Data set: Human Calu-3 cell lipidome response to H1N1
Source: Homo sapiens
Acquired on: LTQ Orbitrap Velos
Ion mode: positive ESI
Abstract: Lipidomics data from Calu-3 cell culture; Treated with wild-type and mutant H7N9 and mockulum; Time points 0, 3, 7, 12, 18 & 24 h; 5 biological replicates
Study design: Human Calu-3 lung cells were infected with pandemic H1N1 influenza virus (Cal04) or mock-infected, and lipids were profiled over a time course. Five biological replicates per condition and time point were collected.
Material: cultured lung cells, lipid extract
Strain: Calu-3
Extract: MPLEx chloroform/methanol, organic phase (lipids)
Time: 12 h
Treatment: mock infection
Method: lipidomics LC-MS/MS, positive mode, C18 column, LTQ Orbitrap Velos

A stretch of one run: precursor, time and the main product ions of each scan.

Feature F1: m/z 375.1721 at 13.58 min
263.0463	43
319.1089	100
375.1713	55

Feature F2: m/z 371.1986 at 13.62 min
159.1736	47
165.9844	7
173.0244	7
211.9297	7
215.1841	100
245.9012	14
247.9230	28
260.8615	7
265.0592	13
272.2910	7
280.0129	7
283.1978	10
292.0602	14
323.3228	12
328.0490	6
348.3979	8
359.2109	31
366.9708	8

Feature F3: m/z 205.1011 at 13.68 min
82.9509	6
95.9374	7
135.1016	15
141.0376	8
143.1662	9
146.9170	4
149.1426	23
177.1544	48
187.1833	44
188.1119	13
200.1982	20
201.1198	27
202.1214	64
203.1284	100

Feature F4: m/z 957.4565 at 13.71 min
321.2776	6
471.0655	43
509.4150	100
511.2125	19
587.3836	6
713.9460	5
777.1106	6
791.6227	6
809.1007	5
826.5880	6
858.7791	7
872.4459	5
895.6014	8
913.4152	15
927.0455	6
938.9441	10
939.7424	34
940.7648	13

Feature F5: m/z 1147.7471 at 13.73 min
300.3300	49
444.0164	39
488.2899	37
660.3640	59
673.4392	46
900.2764	44
956.6685	49
1011.3639	36
1063.9874	39
1073.7858	100
1087.4249	51
1092.5811	54
1110.8469	38
1115.3215	45
1117.2537	44
1129.8290	59
1134.0726	46
1137.4197	65

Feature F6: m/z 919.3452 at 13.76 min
144.8819	6
350.7459	7
356.1559	6
375.1537	10
433.1214	11
442.9761	6
471.1660	100
480.2980	6
518.7325	6
549.2174	25
549.7515	6
567.2329	12
623.7540	6
671.1686	6
709.4125	6
710.2133	6
764.6501	6
810.7714	7

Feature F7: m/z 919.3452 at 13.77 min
471.2003	100
547.2988	5
549.2318	53
713.3146	20
755.5657	7
831.7129	8
860.9080	5
887.2295	4
900.4115	6
901.6357	8

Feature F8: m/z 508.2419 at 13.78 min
311.9471	20
316.2196	15
359.2615	18
375.0922	17
405.4640	16
410.4026	27
412.4450	34
415.4580	22
421.4265	18
433.0614	22
448.5174	14
449.8805	41
453.3035	100
464.2822	40
476.4702	15
490.1939	60
493.2902	15
505.2240	16

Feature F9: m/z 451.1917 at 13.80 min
97.0049	9
117.0100	100
118.0133	30
119.0140	13
147.0204	28
148.0237	12
149.0253	8
149.0352	8
159.0201	6
165.0308	15
166.0341	6
167.0348	6
179.0466	4
213.0075	5
243.0179	10
244.0210	10
245.0223	11

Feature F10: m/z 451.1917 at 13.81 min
147.0816	15
148.1030	7
167.0141	4
242.9885	93
244.0066	75
244.9848	100
363.1679	5
387.3364	6
395.1583	10
419.1960	64
433.2990	13

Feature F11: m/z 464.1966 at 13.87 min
195.1131	4
231.0490	6
257.0031	46
258.1152	27
297.0935	9
298.1945	9
325.1642	5
387.1912	24
390.3990	8
408.2740	100
409.2134	20
418.1577	5
429.4401	8
433.1383	60
445.3827	9
446.3158	42
447.2726	82
455.3693	6

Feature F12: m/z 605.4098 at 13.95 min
247.3031	6
265.1788	26
267.2299	9
321.3284	5
471.1958	5
501.2212	5
502.2999	5
520.0632	6
531.4911	8
545.2664	18
546.3441	20
547.3310	100
548.4830	7
561.1439	10
569.2752	45
570.3020	13
587.2975	24
588.5143	26

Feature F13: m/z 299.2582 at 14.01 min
85.1107	11
95.1104	9
97.1352	9
130.1033	10
145.0902	7
177.0041	20
199.0640	14
207.1151	19
214.8899	16
221.0995	13
227.0579	8
239.9071	7
243.1213	31
257.3005	17
267.1593	12
271.2287	22
281.2371	100
282.3306	16

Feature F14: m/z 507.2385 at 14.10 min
405.3293	4
414.7867	7
419.3766	5
433.2146	4
447.1266	7
449.2790	15
489.3322	15
490.3405	100
498.8461	12

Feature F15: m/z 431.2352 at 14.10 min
98.9843	100
208.9529	34
210.9499	17
319.1090	14
320.9187	6
375.1107	4
375.1717	39

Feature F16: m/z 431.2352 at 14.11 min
208.8372	5
318.9029	36
320.2084	4
320.9045	65
321.9027	4
375.1397	100
417.0609	6

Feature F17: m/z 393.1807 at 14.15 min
89.1183	5
133.0931	11
155.0202	9
161.0246	6
163.0705	7
225.2782	6
239.2223	21
243.1251	16
273.1802	8
279.0733	8
309.2754	7
310.9449	10
327.2863	7
336.1673	11
337.0531	100
358.2941	10
361.2332	27
375.3827	20

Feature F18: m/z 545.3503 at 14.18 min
184.0459	57
185.0089	7
313.2078	7
384.0156	8
385.2271	9
409.0966	10
414.2565	7
424.6643	11
431.2253	9
459.2022	11
469.2538	7
485.2710	100
486.4018	18
487.5442	13
501.8621	7
527.3439	60
528.7692	8
536.8621	7

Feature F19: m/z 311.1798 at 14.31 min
105.0619	6
117.0874	5
134.9654	5
167.0211	12
181.1301	26
205.0381	9
207.0700	100
219.0732	9
233.1019	64
265.1895	4
275.2828	4
293.2070	18

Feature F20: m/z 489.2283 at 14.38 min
376.1865	4
377.2091	15
431.3057	8
432.3758	41
433.2944	100
443.2410	7
453.4050	5
471.4100	12
472.2140	5

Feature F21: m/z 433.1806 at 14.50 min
104.9946	13
208.9554	5
210.9757	8
273.1489	10
281.1251	5
309.1162	14
313.0773	7
318.9846	11
320.8791	100
322.8715	59
335.2163	9
336.1673	7
337.1611	37
376.0608	12
377.0838	39
415.1607	45

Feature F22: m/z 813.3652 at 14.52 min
120.9662	18
184.0729	7
207.9976	100
209.0004	6
606.5526	24
628.5361	8

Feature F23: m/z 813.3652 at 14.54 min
207.9603	92
343.1669	15
383.4271	29
451.2079	15
605.4280	20
606.7656	54
627.6653	25
628.6762	50
692.1481	15
715.3571	64
726.5076	100
727.1187	17
728.3407	27
750.4791	14
767.4741	22
795.2926	54
796.5857	13
804.5913	21

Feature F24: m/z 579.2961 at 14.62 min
117.0100	46
331.1299	31
359.0797	7
369.1820	6
377.0909	15
387.1923	69
409.1179	19
415.1453	7
433.1534	100
465.1796	88
523.1037	6

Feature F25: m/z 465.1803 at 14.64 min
117.0102	5
181.0257	4
314.1226	4
331.1299	27
332.1334	84
370.1856	18
377.0913	12
378.0945	33
388.1959	62
410.1201	11
433.1535	7
434.1567	100
448.1736	4

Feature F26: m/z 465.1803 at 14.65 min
387.2446	22
388.2032	67
409.1187	10
410.1359	18
433.2258	31
434.1651	100

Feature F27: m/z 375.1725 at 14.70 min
319.0583	100

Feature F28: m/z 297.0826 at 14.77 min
219.1140	20
261.2119	8
279.1742	100
281.0020	32

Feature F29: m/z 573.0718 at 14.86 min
184.0061	100
184.9793	9
291.2039	18
335.2816	6
447.3105	13
485.4162	6
515.3440	4
529.3544	5
554.4746	9
555.3754	25
556.3790	9

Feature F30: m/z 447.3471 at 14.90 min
391.0862	100
392.1223	11

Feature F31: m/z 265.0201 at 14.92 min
95.0856	1
118.0652	2
222.9763	25
223.9780	11
246.1851	2
247.1889	1
247.2426	1
265.0198	100

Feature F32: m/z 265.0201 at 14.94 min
123.1067	6
163.1932	8
191.1871	5
205.0933	8
206.1148	17
207.1791	5
209.1824	7
219.2391	7
221.1242	8
229.1846	6
246.2829	27
247.1689	100

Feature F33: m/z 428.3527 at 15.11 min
98.9843	100
208.9530	52
318.9220	11

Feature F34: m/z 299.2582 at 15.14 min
141.0309	7
173.2012	7
181.1885	5
183.2239	10
187.1280	6
199.0750	22
211.1466	8
225.2561	21
239.1116	11
243.1566	7
254.2048	5
263.2454	14
281.1841	100
283.1584	36

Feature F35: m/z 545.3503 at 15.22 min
184.0924	18
416.2663	7
447.3505	8
460.0672	9
471.2688	8
479.9800	7
485.2443	65
486.1287	13
489.3153	13
499.9785	12
501.2148	14
513.4928	11
517.2513	10
523.9294	10
526.2861	12
527.3754	100
528.2512	10
545.3500	68

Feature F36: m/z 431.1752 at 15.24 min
98.9842	66
117.0700	3
208.9528	23
210.9499	12
271.2053	3
279.1144	3
320.9190	4
375.1122	3
431.1743	100

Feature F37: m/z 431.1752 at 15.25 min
208.8796	10
210.9979	5
271.1433	4
318.9141	55
320.8911	100
335.1678	11
375.1434	50
413.1985	8

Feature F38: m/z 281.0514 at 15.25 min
99.9101	1
100.0432	1
102.1255	1
113.9265	1
239.8088	1
248.9824	1
265.0196	15
266.0201	19
267.0155	6
267.9991	5
281.0508	100

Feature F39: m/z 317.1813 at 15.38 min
117.0422	93
118.0080	100
119.0086	34
193.0812	6
194.0673	23
195.0409	17
196.1042	8
197.1180	6
271.2505	4
299.1480	25

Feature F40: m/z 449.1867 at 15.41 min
146.9483	5
242.9460	100
337.1844	6
393.1311	14
417.1464	25
431.1819	6

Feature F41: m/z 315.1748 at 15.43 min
116.9961	100
193.0472	19
194.9872	8
297.1061	12

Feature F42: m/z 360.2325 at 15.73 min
227.9824	12
240.3053	18
247.9786	13
255.3120	9
300.0592	41
300.8877	19
304.8392	14
314.2636	9
315.2210	27
316.2535	11
318.1956	12
319.1117	12
324.1493	17
325.1254	49
328.2131	9
342.2152	97
343.1856	100
343.9517	49

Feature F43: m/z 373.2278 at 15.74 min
105.0334	17
105.0698	7
111.0439	12
140.9902	7
187.0961	35
246.9596	13
254.2472	42
284.2670	5
287.0023	6
295.0781	100
296.0814	16
317.1154	12
373.2289	7

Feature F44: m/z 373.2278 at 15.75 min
187.0715	42
193.1226	14
251.2164	8
254.2341	42
261.2229	9
263.0468	10
284.3297	15
287.8683	9
295.1195	15
299.1273	17
313.1764	16
314.8960	29
317.1615	40
329.0916	20
331.2933	17
332.1177	10
355.2553	100
356.8860	66

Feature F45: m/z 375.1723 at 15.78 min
255.2326	7
256.2270	7
319.1128	100
357.2335	15

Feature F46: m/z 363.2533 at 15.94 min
99.1136	25
133.0618	5
148.9306	17
195.0662	21
247.0125	100
257.2677	11
265.0596	23
303.0188	7
305.2147	10
327.2476	5
345.1487	40
346.1926	8
363.2509	19

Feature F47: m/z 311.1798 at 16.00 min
105.0920	14
167.0078	10
181.0267	12
193.0442	7
205.0298	21
207.0499	18
219.0833	9
233.0910	100
293.1913	6

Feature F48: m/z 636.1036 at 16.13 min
575.3650	6
579.3430	13
580.3097	10
592.0226	4
601.0386	68
618.8253	100
619.6439	7

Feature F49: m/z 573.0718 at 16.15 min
184.1277	26
367.2130	8
427.3513	8
435.7538	8
453.2169	8
487.5949	8
488.4494	20
499.4738	7
511.4139	12
512.3486	11
513.3840	19
517.1304	30
537.2774	12
545.2083	13
554.5521	39
555.4580	100
556.3116	26
564.3360	18

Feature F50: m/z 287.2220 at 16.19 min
177.0825	100
231.2311	6
244.1494	4
269.3259	35
287.2191	26

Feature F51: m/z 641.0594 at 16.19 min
165.0309	68
166.0345	9
207.1373	7
241.0624	33
242.0653	21
297.1243	69
298.1289	57
299.1320	10
353.1869	44
354.1911	59
355.1963	12
471.1253	7
472.1350	19
527.1935	35
528.1989	100
529.2014	33
584.2615	45
585.2656	13

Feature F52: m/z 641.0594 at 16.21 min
528.2442	7
583.2017	16
584.3019	100
585.3029	30

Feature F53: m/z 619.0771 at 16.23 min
305.9758	16
400.1804	7
516.3063	14
516.9838	19
534.2775	14
558.9164	42
560.3569	8
563.2728	34
573.3679	16
574.3218	8
575.0615	24
581.4820	12
583.4377	17
587.3117	9
600.9436	100
601.7176	20
602.5254	8
609.7922	7

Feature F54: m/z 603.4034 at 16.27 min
493.2250	11
518.3619	43
543.3726	4
544.7197	8
545.3434	100
575.1967	7
585.2369	13
586.3381	8

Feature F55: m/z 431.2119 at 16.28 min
161.0478	9
208.9242	8
224.9938	100
237.1516	5
281.2017	5
311.2210	4
318.8999	35
320.8762	79
335.1732	5
337.1900	19
375.0833	14
385.2520	4
413.1834	12

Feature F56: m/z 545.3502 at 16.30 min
283.3449	13
339.3055	12
389.1425	13
461.0238	15
471.2940	16
474.4275	12
485.1642	28
487.3060	26
489.2209	12
499.7293	12
500.8757	16
503.1216	19
504.2256	15
509.2159	16
510.4988	13
526.7793	29
527.5312	100
528.2452	31

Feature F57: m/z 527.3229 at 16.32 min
191.0984	40
398.1406	44
454.1631	43
510.2251	100

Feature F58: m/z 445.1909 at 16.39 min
215.1166	12
241.1795	23
243.1354	4
271.1873	38
279.1821	12
333.0905	14
335.1772	65
353.1611	8
389.1201	100

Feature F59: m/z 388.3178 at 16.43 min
111.0206	5
133.0864	10
159.0806	7
162.1340	4
164.9207	4
177.0674	9
223.0516	100
239.1526	5
241.0637	11
255.2316	34
269.2474	93
279.1147	21
297.1249	19
332.1336	7
333.0647	33
358.2255	6
359.2360	25
360.2337	6

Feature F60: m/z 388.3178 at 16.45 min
223.0344	27
255.2234	16
269.1956	56
279.1356	22
297.1408	8
299.2097	5
328.1232	6
332.0755	15
333.0533	100
342.3691	7
344.0576	12
352.3969	6
359.1057	12
370.2075	31
371.2973	67

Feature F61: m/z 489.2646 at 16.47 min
339.2523	8
353.3569	12
375.3046	13
377.2233	10
401.0016	19
401.9166	7
405.0389	5
426.3641	9
429.1777	60
430.3130	16
431.3183	52
432.2637	21
433.3017	100
445.5185	12
470.3583	8
471.3286	47
472.3407	16
480.7688	14

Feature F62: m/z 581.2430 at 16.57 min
239.0460	5
337.0229	15
393.0854	24
469.1168	22
525.1791	100
581.2415	56

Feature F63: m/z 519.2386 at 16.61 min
144.0689	6
144.8168	5
146.9816	100
167.0102	43
177.0921	6
271.2067	11
297.1244	24
299.1402	19
313.2746	16
314.2770	43
315.7668	6
321.0266	14
352.1060	6
377.0890	13
402.6511	5
403.1093	12
459.2400	11
460.2515	56

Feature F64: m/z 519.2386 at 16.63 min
241.1608	5
297.0575	8
335.2437	9
433.4272	6
434.0499	5
435.2929	6
459.2695	18
460.2470	100
461.1369	7
462.0557	5
463.1975	48
474.9836	6
483.3462	6
487.3348	5
501.3936	37
502.3682	20
507.7844	8
510.9448	8

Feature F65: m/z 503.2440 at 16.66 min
219.1278	5
251.0919	17
281.0489	7
297.0255	38
355.2257	6
360.2005	5
362.3356	25
367.3172	28
387.3536	5
388.9806	5
443.1724	24
444.4755	9
447.2968	40
459.0525	6
471.4685	9
485.2808	71
486.3129	100
494.8623	14

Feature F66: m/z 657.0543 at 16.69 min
102.1380	6
112.0407	5
158.9618	6
168.1555	6
204.2353	5
274.0319	6
331.1536	6
333.7452	5
385.3680	7
478.0284	6
519.2505	7
544.1919	8
572.2711	15
600.2505	8
657.0521	100

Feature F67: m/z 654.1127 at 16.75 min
172.9429	4
426.9680	4
569.2018	10
597.3173	7
609.7130	8
612.2059	6
622.3553	4
635.8666	26
636.9996	100
637.7651	7

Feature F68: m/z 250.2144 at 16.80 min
63.0840	43
121.0374	72
122.9526	44
128.0498	28
156.0514	19
162.0793	34
175.1251	65
177.2235	23
180.0499	84
181.0682	15
188.0730	26
190.2307	69
192.9819	68
208.1353	42
209.0301	27
222.0868	32
231.2595	90
233.1013	100

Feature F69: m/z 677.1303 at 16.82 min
102.1360	6
110.0513	8
136.9691	9
139.0056	9
184.0729	50
267.9613	8
270.1960	7
317.6554	9
378.9100	8
413.1699	9
481.5151	8
515.3184	100
621.2186	14

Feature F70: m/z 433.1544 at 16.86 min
98.9843	100
147.1168	5
208.9530	21
210.9499	28
212.9470	4
244.9970	9
320.9196	5
321.0287	6
377.0908	9
433.1538	91

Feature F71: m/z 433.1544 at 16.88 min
208.9571	7
210.9616	10
279.1580	7
318.8931	13
320.9222	100
322.9097	78
377.1696	26
415.3542	5

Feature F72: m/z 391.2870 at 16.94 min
113.0599	19
148.9707	61
167.0485	14
261.1969	18
279.0986	100
373.1939	19
374.3339	5

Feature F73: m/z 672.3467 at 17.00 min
459.3918	23
492.4398	19
499.5446	18
501.0328	11
568.7364	12
574.6366	12
577.4186	13
587.0802	14
613.6234	12
614.2791	12
616.3882	27
617.3184	19
627.9831	27
629.3869	14
636.2634	17
642.0104	19
654.7347	63
655.4912	100

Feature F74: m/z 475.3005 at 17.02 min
313.3864	5
363.2785	10
402.9364	7
415.1274	11
419.2050	100
433.3341	10
457.3805	26
458.4120	6
